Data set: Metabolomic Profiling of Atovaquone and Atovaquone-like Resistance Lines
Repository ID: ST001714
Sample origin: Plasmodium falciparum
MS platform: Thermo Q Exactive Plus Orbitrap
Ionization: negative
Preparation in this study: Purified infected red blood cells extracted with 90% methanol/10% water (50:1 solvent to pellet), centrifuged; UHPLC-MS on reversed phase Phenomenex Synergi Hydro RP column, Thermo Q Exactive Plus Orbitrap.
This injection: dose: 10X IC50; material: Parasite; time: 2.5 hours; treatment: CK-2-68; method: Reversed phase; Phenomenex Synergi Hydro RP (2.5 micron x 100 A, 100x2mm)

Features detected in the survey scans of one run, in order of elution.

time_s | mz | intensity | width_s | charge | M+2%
72 | 193.065 | 1.8e5 | 5 | - | -
72 | 320.034 | 1.7e5 | 3 | - | -
72 | 134.047 | 1.5e5 | 7 | - | -
72 | 238.031 | 1.5e5 | 3 | - | -
72 | 402.037 | 1.4e5 | 3 | - | -
72 | 257.075 | 1.3e5 | 3 | - | -
72 | 729.111 | 1.3e5 | 2 | - | -
72 | 368.229 | 1.2e5 | 3 | - | -
72 | 432.047 | 1.2e5 | 3 | - | -
72 | 459.059 | 1.1e5 | 3 | - | -
72 | 745.085 | 1.1e5 | 2 | - | -
72 | 156.028 | 6.6e5 | 3 | - | -
72 | 391.071 | 4.0e5 | 3 | - | -
72 | 417.072 | 3.9e5 | 3 | - | -
72 | 565.104 | 3.9e5 | 2 | 1 | -
72 | 268.041 | 3.7e5 | 3 | - | -
72 | 175.072 | 3.5e5 | 5 | - | -
72 | 499.075 | 3.2e5 | 2 | - | -
72 | 581.078 | 2.3e5 | 2 | - | -
72 | 647.107 | 1.9e5 | 3 | - | -
72 | 663.081 | 1.5e5 | 2 | - | -
72 | 334.050 | 1.5e5 | 2 | - | -
72 | 243.038 | 1.3e5 | 3 | - | -
72 | 252.046 | 1.2e5 | 3 | - | -
72 | 325.042 | 1.2e5 | 2 | - | -
72 | 407.045 | 1.2e5 | 3 | - | -
72 | 202.012 | 1.0e5 | 2 | - | -
73 | 200.054 | 5.9e5 | 3 | - | -
73 | 88.040 | 5.0e5 | 3 | - | -
73 | 263.075 | 3.1e5 | 3 | - | -
73 | 321.080 | 2.6e5 | 3 | 1 | -
73 | 487.145 | 2.5e5 | 3 | - | -
73 | 272.086 | 2.1e5 | 3 | - | -
73 | 299.097 | 2.1e5 | 3 | - | -
73 | 114.020 | 2.0e5 | 5 | - | -
73 | 282.057 | 1.5e5 | 3 | - | -
73 | 473.130 | 1.5e5 | 2 | - | -
73 | 334.105 | 1.4e5 | 3 | - | -
73 | 163.061 | 1.4e5 | 3 | - | -
73 | 212.054 | 1.3e5 | 3 | - | -
73 | 569.149 | 1.2e5 | 2 | - | -
73 | 339.070 | 1.1e5 | 3 | - | -
73 | 391.127 | 6.1e5 | 3 | 1 | -
73 | 113.036 | 5.8e5 | 5 | 1 | -
73 | 364.116 | 5.2e5 | 3 | - | -
73 | 579.175 | 4.3e5 | 3 | 1 | -
73 | 284.099 | 3.1e5 | 3 | - | -
73 | 284.135 | 2.8e5 | 3 | - | -
73 | 185.093 | 2.8e5 | 3 | - | -
73 | 661.178 | 1.9e5 | 3 | - | -
73 | 348.121 | 1.8e5 | 3 | - | -
73 | 101.024 | 1.5e5 | 5 | - | -
73 | 583.176 | 1.2e5 | 3 | - | -
74 | 325.125 | 6.5e5 | 5 | 1 | -
74 | 256.104 | 5.5e5 | 3 | - | -
74 | 378.132 | 4.2e5 | 3 | - | -
74 | 757.253 | 3.7e5 | 3 | 1 | -
74 | 298.114 | 2.6e5 | 4 | - | -
74 | 665.223 | 1.8e5 | 3 | - | -
74 | 146.059 | 1.5e5 | 5 | - | -
74 | 228.099 | 1.5e5 | 6 | - | -
74 | 268.103 | 1.3e5 | 3 | - | -
74 | 141.092 | 1.2e5 | 5 | - | -
74 | 421.116 | 1.2e5 | 3 | - | -
74 | 217.119 | 9.1e4 | 6 | - | -
74 | 773.227 | 9.0e4 | 3 | - | -
75 | 513.146 | 5.6e5 | 4 | 1 | -
75 | 127.051 | 3.8e5 | 6 | - | -
75 | 367.172 | 3.7e5 | 3 | - | -
75 | 128.035 | 2.3e5 | 5 | - | -
75 | 501.174 | 2.2e5 | 5 | - | -
75 | 357.151 | 1.8e5 | 3 | - | -
75 | 311.110 | 1.7e5 | 5 | - | -
75 | 205.083 | 1.2e5 | 6 | - | -
75 | 307.115 | 9.7e4 | 10 | - | -
75 | 185.093 | 4.3e5 | 2 | - | -
75 | 397.183 | 3.1e5 | 6 | - | -
75 | 214.049 | 2.8e5 | 5 | - | -
75 | 494.194 | 1.5e5 | 6 | - | -
75 | 155.002 | 1.2e5 | 5 | - | -
76 | 215.104 | 6.0e5 | 6 | 1 | -
76 | 312.130 | 5.8e5 | 6 | 1 | -
76 | 113.024 | 3.2e5 | 5 | - | -
76 | 316.117 | 3.0e5 | 7 | - | -
76 | 181.046 | 2.7e5 | 7 | - | -
76 | 143.035 | 2.5e5 | 6 | - | -
76 | 101.024 | 2.3e5 | 3 | - | -
76 | 181.040 | 1.4e5 | 5 | - | -
76 | 181.028 | 1.3e5 | 6 | - | -
76 | 181.103 | 1.1e5 | 8 | - | -
76 | 237.613 | 9.9e4 | 6 | - | -
76 | 119.035 | 3.6e5 | 5 | - | -
76 | 507.186 | 1.0e5 | 5 | - | -
77 | 657.269 | 5.1e5 | 6 | 1 | -
77 | 236.572 | 1.6e5 | 6 | - | -
77 | 180.725 | 9.4e4 | 9 | - | -
77 | 89.024 | 4.2e5 | 5 | - | -
77 | 361.135 | 3.2e5 | 8 | 1 | -
77 | 237.157 | 1.8e5 | 6 | - | -
77 | 237.015 | 1.0e5 | 6 | - | -
